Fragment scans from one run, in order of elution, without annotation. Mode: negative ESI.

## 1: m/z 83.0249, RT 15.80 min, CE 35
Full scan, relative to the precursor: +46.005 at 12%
54.1855	50%
55.9526	50%
57.5922	50%
61.4403	43%
83.0246	100%

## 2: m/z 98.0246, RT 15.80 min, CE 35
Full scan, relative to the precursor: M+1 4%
54.2358	87%
56.0130	80%
61.3791	84%
65.8108	92%
90.2722	83%
98.0244	100%

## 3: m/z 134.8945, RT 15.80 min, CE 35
55.9555	22%
59.0133	72%
65.0106	23%
99.9252	50%
107.0358	36%
134.8941	100%

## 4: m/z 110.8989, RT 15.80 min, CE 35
59.8574	100%
79.9449	84%
82.3980	91%
87.9457	96%
90.8341	90%
94.5469	89%

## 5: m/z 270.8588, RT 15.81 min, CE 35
77.0452	95%
119.8445	78%
132.0123	75%
133.0283	100%
232.8568	81%

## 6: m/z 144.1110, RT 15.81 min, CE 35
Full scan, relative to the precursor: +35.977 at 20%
60.4813	50%
61.9879	100%
64.6873	53%
72.3495	58%
79.9070	52%
86.6432	52%
113.5002	51%
142.0062	45%

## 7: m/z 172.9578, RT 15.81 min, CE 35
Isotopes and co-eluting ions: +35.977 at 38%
55.5260	42%
71.5994	43%
86.9926	40%
106.9635	46%
154.9468	100%

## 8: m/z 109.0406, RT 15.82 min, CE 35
60.7909	100%
60.8906	100%
67.0297	91%
69.6814	85%
101.9056	96%

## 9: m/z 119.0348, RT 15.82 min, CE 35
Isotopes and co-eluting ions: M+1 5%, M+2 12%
59.0135	100%

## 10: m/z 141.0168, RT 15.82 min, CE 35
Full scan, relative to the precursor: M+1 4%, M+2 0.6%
59.0135	100%

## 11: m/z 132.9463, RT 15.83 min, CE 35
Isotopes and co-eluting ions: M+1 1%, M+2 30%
59.0136	100%
67.5372	17%
70.1124	13%
70.1557	14%
74.6614	12%
117.3150	15%

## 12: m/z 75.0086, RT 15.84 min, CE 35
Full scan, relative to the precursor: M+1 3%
66.0002	19%
75.0085	100%

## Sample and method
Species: Vibrio cholerae
Acquired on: Thermo Fusion Orbitrap
Sample: genotype: wild type; strain: N16961 background; material: bacterial cells; method: hilic neg; sample source: Bacterial origin
Study: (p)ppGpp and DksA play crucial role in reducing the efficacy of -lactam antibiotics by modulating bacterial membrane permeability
